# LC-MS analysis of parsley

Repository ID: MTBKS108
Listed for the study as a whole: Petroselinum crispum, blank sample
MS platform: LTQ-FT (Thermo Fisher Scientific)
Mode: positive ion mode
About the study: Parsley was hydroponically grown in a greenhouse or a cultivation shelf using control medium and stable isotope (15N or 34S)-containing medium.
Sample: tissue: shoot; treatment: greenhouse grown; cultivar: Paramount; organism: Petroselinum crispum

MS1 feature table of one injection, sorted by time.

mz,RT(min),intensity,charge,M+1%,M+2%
380.1916,44.19,3.0e4,-,-,-
627.3225,44.19,2.5e4,1,42,-
183.0863,44.22,2.9e4,-,-,-
696.3867,44.25,4.3e4,2,47,-
581.5606,44.25,3.2e4,-,-,-
526.1750,44.25,3.1e4,-,-,-
362.1095,44.28,6.0e4,1,20,-
592.3363,44.28,5.4e4,1,19,-
509.2232,44.28,4.2e4,1,25,-
529.2679,44.30,9.4e4,1,26,-
581.5707,44.30,3.4e4,-,-,-
539.3429,44.33,4.6e4,1,27,-
435.1288,44.33,3.1e4,-,-,-
559.3150,44.36,4.8e4,1,19,-
456.1799,44.36,4.8e4,-,-,-
591.3593,44.36,4.6e4,1,21,-
629.3152,44.36,3.1e4,1,38,-
613.8857,44.36,2.9e4,-,-,-
611.1611,44.39,8.7e4,1,28,7
622.3834,44.39,6.4e4,1,31,-
666.3913,44.39,6.3e4,1,26,-
423.1288,44.39,5.7e4,1,16,34
207.1015,44.39,4.0e4,1,13,-
526.1930,44.39,3.8e4,-,-,-
748.2678,44.39,3.4e4,1,45,-
480.4372,44.39,2.9e4,-,-,-
207.1008,44.39,2.9e4,1,18,-
696.4386,44.43,5.6e4,1,35,-
757.1981,44.43,3.0e4,1,34,-
637.1407,44.43,2.9e4,1,34,-
736.6550,44.43,2.7e4,-,-,-
667.1512,44.46,4.7e4,1,47,-
790.3499,44.46,4.2e4,1,44,-
533.2345,44.46,3.4e4,-,-,-
699.2656,44.49,4.5e4,-,-,-
590.3383,44.53,3.0e4,-,-,-
711.2878,44.56,4.3e4,1,35,-
581.6015,44.56,3.7e4,-,-,-
526.2096,44.56,3.1e4,-,-,-
650.0250,44.56,3.1e4,-,-,-
1065.2729,44.56,3.0e4,1,55,-
727.2084,44.59,1.3e5,1,30,8
409.1655,44.59,5.7e4,1,22,-
550.3260,44.59,3.3e4,-,-,-
526.2130,44.59,3.0e4,-,-,-
416.2675,44.61,7.2e4,1,20,-
371.2095,44.61,7.0e4,1,16,-
581.6160,44.61,3.4e4,-,-,-
488.3068,44.64,6.4e4,1,18,27
526.2017,44.64,3.6e4,-,-,-
697.1620,44.67,7.0e4,1,32,10
659.1823,44.67,3.8e4,-,-,-
611.2335,44.67,3.4e4,1,40,-
460.2665,44.70,8.5e4,1,19,-
677.1930,44.70,7.9e4,1,29,-
401.1809,44.70,6.2e4,1,17,-
649.9956,44.70,4.5e4,-,-,-
465.1029,44.70,3.1e4,-,-,-
736.6582,44.70,3.1e4,-,-,-
1104.9696,44.70,2.6e4,-,-,-
497.1141,44.73,7.3e4,1,16,-
526.1756,44.73,5.1e4,-,-,-
649.9736,44.73,4.4e4,-,-,-
552.4855,44.73,2.6e4,-,-,-
478.1558,44.76,9.7e4,1,15,-
437.2212,44.76,4.4e4,-,-,-
518.3539,44.80,7.2e4,1,26,-
738.2075,44.80,5.8e4,1,38,-
633.2397,44.80,5.0e4,1,35,-
526.2144,44.80,3.4e4,-,-,-
804.2361,44.80,2.6e4,1,29,-
581.5995,44.83,4.2e4,-,-,-
650.0150,44.83,3.7e4,-,-,-
613.9108,44.83,3.0e4,-,-,-
465.2336,44.86,7.2e4,1,30,-
622.1986,44.86,5.4e4,1,27,-
458.1959,44.86,3.3e4,-,-,-
685.4014,44.86,2.8e4,1,38,-
685.1985,44.86,2.6e4,-,-,-
389.1808,44.89,4.3e4,1,31,-
482.2601,44.89,3.9e4,1,25,-
581.5668,44.89,3.4e4,-,-,-
729.3186,44.89,3.2e4,1,42,-
526.1813,44.89,3.2e4,-,-,-
522.7562,44.89,2.9e4,-,-,-
505.2537,44.93,7.8e4,1,34,11
651.3343,44.93,5.2e4,1,31,-
480.4358,44.93,3.6e4,-,-,-
543.1716,44.93,3.0e4,-,-,-
482.2237,44.95,6.3e4,1,25,-
1026.5501,44.95,5.3e4,1,54,15
543.2208,44.95,4.9e4,1,29,-
581.5809,44.95,4.5e4,-,-,-
650.0002,44.95,4.0e4,-,-,-
613.8901,44.95,3.2e4,-,-,-
706.2563,44.95,3.2e4,1,33,-
690.6239,44.95,2.7e4,-,-,-
689.2298,44.95,2.6e4,-,-,-
699.3808,45.01,5.5e4,1,37,-
537.3276,45.01,2.6e4,-,-,-
629.2611,45.04,1.3e5,1,25,7
476.2130,45.04,9.4e4,1,22,-
573.2944,45.04,7.1e4,1,29,-
608.3152,45.04,3.4e4,1,21,-
636.3630,45.04,2.8e4,1,27,-
613.8683,45.04,2.6e4,-,-,-
659.3080,45.07,1.2e5,1,29,9
434.2023,45.07,7.6e4,1,22,-
666.4101,45.07,3.1e4,1,33,-
752.2620,45.07,3.0e4,1,32,-
648.2138,45.10,4.8e4,1,23,-
511.1451,45.10,3.6e4,1,31,-
485.1293,45.10,2.6e4,-,-,-
581.5543,45.13,2.8e4,-,-,-
526.1672,45.13,2.6e4,-,-,-
506.2235,45.17,8.6e4,1,23,-
504.2079,45.17,3.3e4,-,-,-
581.5948,45.20,3.4e4,-,-,-
650.0156,45.20,2.9e4,-,-,-
697.3651,45.20,2.9e4,1,38,-
701.3965,45.24,3.6e4,1,41,-
409.1494,45.24,2.8e4,-,-,-
637.1405,45.27,6.0e4,1,31,-
695.2933,45.27,2.9e4,1,49,-
348.2018,45.30,6.6e4,1,23,-
430.2648,45.30,4.7e4,1,20,-
569.1868,45.30,4.0e4,1,28,-
594.3521,45.30,3.4e4,1,30,-
581.5814,45.30,3.1e4,-,-,-
526.1955,45.30,3.1e4,-,-,-
650.0007,45.30,2.8e4,-,-,-
520.2028,45.33,8.5e4,1,26,-
444.1866,45.33,4.2e4,1,22,-
427.1600,45.36,5.6e4,1,20,-
452.1190,45.39,2.7e4,-,-,-
865.3353,45.45,8.6e4,1,42,13
526.1540,45.45,3.9e4,-,-,-
882.3604,45.45,3.4e4,1,32,-
678.2243,45.45,3.3e4,-,-,-
690.5758,45.45,2.7e4,-,-,-
415.1601,45.48,8.4e4,1,19,-
862.2988,45.48,8.0e4,1,41,14
581.5554,45.48,5.6e4,-,-,-
526.1684,45.48,5.5e4,-,-,-
613.8618,45.48,4.3e4,-,-,-
611.1611,45.48,4.2e4,1,42,-
325.1128,45.51,1.1e5,-,-,-
724.2305,45.51,8.3e4,-,-,-
451.0641,45.51,5.1e4,1,24,-
480.4181,45.51,4.2e4,-,-,-
920.3400,45.51,3.1e4,1,59,-
739.2669,45.53,8.1e4,1,36,-
249.0607,45.53,7.9e4,-,-,-
479.1037,45.53,5.5e4,-,-,-
526.1946,45.53,4.9e4,-,-,-
736.6463,45.53,3.6e4,-,-,-
437.2179,45.53,3.5e4,-,-,-
488.2780,45.53,3.1e4,-,-,-
461.0931,45.53,2.9e4,-,-,-
460.2941,45.56,1.1e5,1,20,-
903.3152,45.56,1.1e5,1,41,-
453.1920,45.56,1.1e5,1,16,9
661.1619,45.56,6.7e4,1,36,-
480.4285,45.56,4.6e4,-,-,-
490.1800,45.56,4.4e4,-,-,-
290.0870,45.56,4.0e4,-,-,-
849.9807,45.56,3.9e4,-,-,-
537.1457,45.56,3.8e4,-,-,-
430.1272,45.56,3.6e4,-,-,-
377.0867,45.56,3.0e4,-,-,-
441.9953,45.56,2.9e4,-,-,-
249.0595,45.56,2.8e4,-,-,-
651.1562,45.58,1.3e5,1,24,-
271.0812,45.58,8.4e4,1,19,-
581.5707,45.58,8.2e4,-,-,-
649.9912,45.58,7.7e4,-,-,-
526.1842,45.58,7.6e4,-,-,-
613.8801,45.58,6.4e4,-,-,-
525.2315,45.58,6.3e4,1,26,-
480.4342,45.58,6.2e4,-,-,-
1381.1806,45.58,5.1e4,-,-,-
690.6158,45.58,5.1e4,-,-,-
552.4930,45.58,4.7e4,-,-,-
1104.9628,45.58,4.1e4,-,-,-
442.0008,45.58,4.0e4,-,-,-
488.1548,45.58,3.4e4,-,-,-
395.0976,45.58,3.4e4,-,-,-
803.2097,45.58,3.0e4,-,-,-
725.2343,45.58,2.7e4,-,-,-
920.8066,45.58,2.6e4,-,-,-
415.2361,45.61,1.3e5,1,19,-
526.1731,45.61,8.1e4,-,-,-
573.1670,45.61,6.4e4,-,-,-
535.1088,45.61,3.8e4,-,-,-
432.2456,45.61,3.8e4,-,-,-
1353.3975,45.61,3.6e4,1,52,-
347.1238,45.61,2.9e4,-,-,-
1370.4258,45.61,2.9e4,1,54,-
530.1873,45.61,2.8e4,-,-,-
631.2092,45.64,7.7e4,1,23,-
